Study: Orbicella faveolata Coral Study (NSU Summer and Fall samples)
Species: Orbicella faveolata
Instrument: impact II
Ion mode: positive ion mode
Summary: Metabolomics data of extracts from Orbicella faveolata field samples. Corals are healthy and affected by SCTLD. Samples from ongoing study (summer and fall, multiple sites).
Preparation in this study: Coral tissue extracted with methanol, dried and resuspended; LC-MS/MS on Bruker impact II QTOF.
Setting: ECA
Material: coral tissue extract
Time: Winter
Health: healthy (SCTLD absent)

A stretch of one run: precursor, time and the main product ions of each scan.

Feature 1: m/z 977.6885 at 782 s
	86.0963 3
	104.1068 100
	105.1105 5
	116.1066 3
	184.0728 30
	482.3599 68
	483.3640 20
	484.3674 3
	494.3586 2
	496.3398 21
	497.3428 5
	975.7095 3
	977.6897 60

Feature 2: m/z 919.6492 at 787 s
	104.1068 42
	105.1105 2
	184.0730 3
	482.3596 100
	483.3629 25
	484.3672 3

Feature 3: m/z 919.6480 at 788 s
	104.1069 42
	184.0730 4
	482.3592 100
	483.3630 26
	484.3656 4

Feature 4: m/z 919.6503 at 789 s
	104.1069 42
	105.1103 3
	184.0734 3
	482.3595 100
	483.3633 24
	484.3650 3

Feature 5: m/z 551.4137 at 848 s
	144.1018 5
	162.1141 2
	184.0733 9
	236.1490 100
	237.1521 10
	367.3179 3
	532.3992 3
	551.4111 21

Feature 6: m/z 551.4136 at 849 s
	104.1073 2
	144.1017 5
	184.0740 10
	236.1490 100
	237.1530 11
	367.3216 3
	532.3989 3
	551.4115 20

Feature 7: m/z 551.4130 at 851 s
	91.0553 2
	104.1070 2
	144.1022 4
	184.0736 13
	236.1492 100
	237.1531 10
	367.3193 2
	532.3957 2
	551.4122 23

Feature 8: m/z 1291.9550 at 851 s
	86.0965 2
	104.1072 6
	184.0732 100
	185.0765 5
	524.3712 14
	525.3755 4
	768.5875 17
	769.5893 7
	1291.9545 38

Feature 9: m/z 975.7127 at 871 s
	104.1069 42
	105.1103 2
	184.0731 3
	510.3911 100
	511.3947 26
	512.3964 4

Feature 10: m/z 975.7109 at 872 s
	104.1070 48
	105.1099 2
	184.0739 4
	510.3914 100
	511.3951 27
	512.3992 4

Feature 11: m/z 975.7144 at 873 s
	104.1072 43
	105.1102 2
	184.0738 3
	510.3918 100
	511.3956 29
	512.3980 3

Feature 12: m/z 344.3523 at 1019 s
	74.0602 28
	344.3517 100

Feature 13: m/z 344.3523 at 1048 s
	74.0604 24
	344.3520 100

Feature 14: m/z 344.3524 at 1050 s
	74.0601 31
	344.3514 100

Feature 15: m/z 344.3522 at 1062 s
	74.0603 28
	344.3520 100

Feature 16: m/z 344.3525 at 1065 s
	74.0604 28
	344.3519 100

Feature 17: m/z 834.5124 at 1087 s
	184.0731 100
	185.0767 5
	277.1793 27
	278.1829 4
	364.2110 3
	617.4764 13
	618.4791 5
	649.5017 6
	650.5052 2
	834.5103 27

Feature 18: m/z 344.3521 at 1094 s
	74.0604 25
	344.3519 100

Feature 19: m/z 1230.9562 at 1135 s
	184.0732 100
	185.0760 5
	768.5880 38
	769.5924 18
	770.5964 5

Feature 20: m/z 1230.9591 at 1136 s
	184.0732 100
	185.0764 5
	768.5886 34
	769.5917 15
	770.5955 5

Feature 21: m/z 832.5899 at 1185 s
	86.0965 4
	104.1069 18
	124.9997 2
	132.1015 10
	147.0145 5
	184.0730 100
	185.0761 4
	244.9921 12
	746.5211 2
	786.5518 4
	832.5872 38

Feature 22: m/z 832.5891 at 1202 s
	86.0967 5
	104.1069 21
	125.0000 3
	132.1015 15
	147.0141 6
	184.0729 100
	185.0768 4
	220.0374 3
	244.9909 13
	348.1654 3
	626.4262 4
	666.4569 3
	830.5104 2
	832.5887 42

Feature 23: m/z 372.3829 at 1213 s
	74.0602 20
	372.3828 100

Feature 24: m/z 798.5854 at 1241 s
	86.0965 5
	104.1068 31
	124.9994 3
	132.1016 10
	184.0728 100
	185.0759 7
	796.6173 14
	798.5851 32

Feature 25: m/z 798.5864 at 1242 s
	86.0964 4
	104.1068 37
	125.0000 3
	132.1015 11
	184.0727 100
	185.0763 7
	796.6174 17
	798.5840 42

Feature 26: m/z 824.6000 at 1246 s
	86.0970 5
	104.1068 100
	105.1102 5
	132.1013 34
	133.1052 2
	178.1071 6
	184.0728 54
	185.0763 4
	196.0720 2
	822.5841 33
	824.5987 76

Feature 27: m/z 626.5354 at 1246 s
	85.0284 95
	86.0311 5
	95.0857 5
	144.1007 10
	163.1480 4
	181.1569 4
	283.1896 7
	624.5159 7
	626.5328 100

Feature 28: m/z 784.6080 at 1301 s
	86.0963 5
	184.0731 100
	196.0719 14
	236.1491 22
	498.3787 19
	522.3762 19
	784.6042 98

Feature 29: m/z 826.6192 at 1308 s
	86.0964 4
	104.1065 35
	132.1012 11
	184.0723 100
	185.0770 8
	824.6502 13
	826.6129 44

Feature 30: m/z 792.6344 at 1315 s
	86.0966 4
	104.1072 11
	124.9998 3
	132.1023 3
	184.0732 100
	185.0774 3
	792.6346 10

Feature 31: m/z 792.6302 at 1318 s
	86.0965 3
	104.1070 10
	124.9998 3
	132.1018 3
	184.0729 100
	792.6317 10

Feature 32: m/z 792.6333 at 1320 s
	86.0965 5
	104.1067 11
	124.9993 3
	132.1018 3
	184.0728 100
	185.0760 3
	792.6322 11

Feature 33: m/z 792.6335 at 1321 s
	86.0965 4
	104.1069 9
	124.9992 2
	132.1012 3
	184.0727 100
	185.0761 3
	792.6313 12

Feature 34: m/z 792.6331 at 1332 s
	86.0966 5
	104.1071 18
	125.0001 2
	132.1016 4
	184.0731 100
	185.0767 3
	792.6331 16

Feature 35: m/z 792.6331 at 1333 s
	86.0963 5
	104.1070 18
	125.0001 3
	132.1016 5
	184.0729 100
	185.0762 4
	792.6318 16

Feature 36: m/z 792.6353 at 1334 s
	86.0963 4
	104.1069 16
	125.0005 3
	132.1018 4
	184.0729 100
	185.0764 3
	792.6320 15

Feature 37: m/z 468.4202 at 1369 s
	81.0709 9
	83.0861 20
	97.1014 18
	184.2070 5
	468.4202 100

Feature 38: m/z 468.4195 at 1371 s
	81.0707 8
	83.0859 15
	95.0863 4
	97.1020 15
	468.4200 100

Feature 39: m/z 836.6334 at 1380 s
	86.0966 4
	125.0000 3
	184.0737 100
	185.0777 4
	236.1500 6
	522.3818 9
	523.3844 2
	550.4099 2
	834.6043 2
	836.6381 33

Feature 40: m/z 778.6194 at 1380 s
	86.0974 5
	98.0974 7
	104.1071 82
	105.1104 5
	132.1028 30
	168.0787 23
	184.0736 26
	196.0735 41
	778.6180 100

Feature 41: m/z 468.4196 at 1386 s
	81.0706 5
	83.0858 11
	97.1019 12
	468.4201 100

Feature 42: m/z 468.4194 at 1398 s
	81.0702 5
	83.0861 11
	97.1011 15
	184.2056 7
	468.4190 100

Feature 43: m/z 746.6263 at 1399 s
	86.0963 6
	125.0001 3
	144.1021 3
	184.0734 100
	185.0763 6
	460.4010 12
	461.4046 4
	744.6071 20
	746.6268 53

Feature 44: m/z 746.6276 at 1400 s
	86.0965 4
	125.0000 3
	144.1019 4
	184.0729 100
	185.0757 6
	460.3995 13
	461.4036 4
	744.5997 25
	746.6254 62

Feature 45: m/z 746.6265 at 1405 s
	86.0957 5
	124.9995 4
	144.1022 3
	184.0733 100
	185.0764 5
	460.3989 12
	461.4030 4
	744.5998 19
	746.6252 60

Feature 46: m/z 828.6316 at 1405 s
	104.1067 69
	132.1015 24
	178.1067 6
	184.0731 50
	185.0760 5
	190.0701 5
	244.9917 6
	828.6329 100

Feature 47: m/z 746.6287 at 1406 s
	86.0965 4
	104.1074 2
	125.0003 3
	144.1023 3
	184.0734 100
	185.0768 7
	460.3996 9
	461.4028 3
	744.5998 19
	746.6265 57

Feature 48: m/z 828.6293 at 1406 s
	86.0973 8
	104.1073 76
	105.1111 5
	132.1017 23
	178.1084 6
	184.0733 51
	185.0760 9
	244.9906 6
	828.6326 100

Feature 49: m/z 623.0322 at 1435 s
	125.9909 15
	184.0731 29
	289.9428 23
	331.9537 33
	351.9573 23
	393.9712 47
	413.9759 27
	415.9710 25
	455.9897 24
	475.9942 33
	477.9901 42
	540.0062 80
	558.0148 30
	623.0305 100

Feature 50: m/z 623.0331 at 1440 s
	184.0734 18
	289.9457 19
	290.9258 13
	331.9539 23
	351.9588 18
	393.9714 36
	413.9773 29
	415.9715 18
	455.9893 27
	475.9947 28
	477.9897 37
	540.0074 68
	558.0173 22
	623.0325 100

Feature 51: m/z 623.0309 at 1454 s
	125.9909 13
	289.9429 23
	290.9283 14
	331.9536 26
	351.9595 24
	393.9711 43
	413.9772 27
	415.9729 27
	455.9867 23
	475.9938 37
	477.9896 46
	540.0057 86
	558.0193 28
	623.0314 100

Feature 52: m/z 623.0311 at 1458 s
	269.9359 16
	289.9429 13
	290.9267 12
	331.9541 21
	351.9605 18
	393.9698 39
	413.9774 22
	415.9731 18
	455.9887 25
	475.9924 29
	477.9894 42
	540.0057 75
	558.0161 26
	623.0324 100

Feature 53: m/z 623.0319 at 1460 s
	269.9365 13
	289.9423 13
	291.9378 15
	331.9527 27
	351.9582 20
	393.9714 35
	413.9760 28
	415.9725 24
	455.9878 32
	475.9935 34
	477.9895 42
	540.0057 81
	558.0171 28
	623.0316 100

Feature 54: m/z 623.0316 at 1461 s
	269.9362 12
	289.9428 17
	329.9583 11
	331.9540 33
	351.9612 16
	393.9704 44
	413.9787 24
	415.9733 23
	455.9877 25
	475.9938 32
	477.9893 41
	540.0060 74
	558.0156 32
	623.0306 100

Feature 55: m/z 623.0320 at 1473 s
	289.9439 18
	290.9272 11
	331.9536 27
	351.9597 20
	353.9562 10
	393.9702 38
	413.9772 26
	415.9710 19
	455.9858 24
	475.9941 28
	477.9895 40
	540.0063 72
	558.0175 27
	623.0310 100

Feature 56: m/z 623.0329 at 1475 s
	269.9372 11
	289.9431 19
	290.9285 13
	331.9535 25
	351.9616 19
	393.9713 43
	413.9785 22
	415.9724 24
	455.9881 28
	475.9938 31
	477.9894 39
	540.0071 72
	558.0171 28
	623.0311 100

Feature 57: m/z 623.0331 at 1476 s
	125.9912 12
	269.9369 12
	289.9433 17
	331.9543 29
	351.9597 19
	393.9714 38
	413.9763 22
	415.9733 22
	455.9884 28
	475.9941 33
	477.9905 40
	540.0053 74
	558.0169 30
	623.0312 100

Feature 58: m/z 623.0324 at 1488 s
	125.9919 11
	289.9430 16
	331.9544 22
	351.9598 18
	393.9702 40
	413.9784 20
	415.9727 22
	455.9881 25
	475.9944 31
	477.9893 43
	540.0062 74
	541.0125 10
	558.0181 25
	623.0322 100

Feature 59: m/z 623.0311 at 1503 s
	125.9919 11
	289.9450 23
	291.9390 12
	331.9545 32
	351.9598 21
	393.9718 38
	413.9780 22
	415.9740 29
	455.9872 29
	475.9941 28
	477.9903 37
	540.0063 79
	558.0164 23
	623.0309 100

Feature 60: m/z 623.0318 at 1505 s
	125.9921 20
	269.9370 12
	289.9442 18
	331.9534 26
	351.9616 15
	393.9706 48
	413.9776 23
	415.9740 18
	455.9883 33
	475.9951 28
	477.9904 44
	540.0069 90
	558.0187 30
	623.0317 100
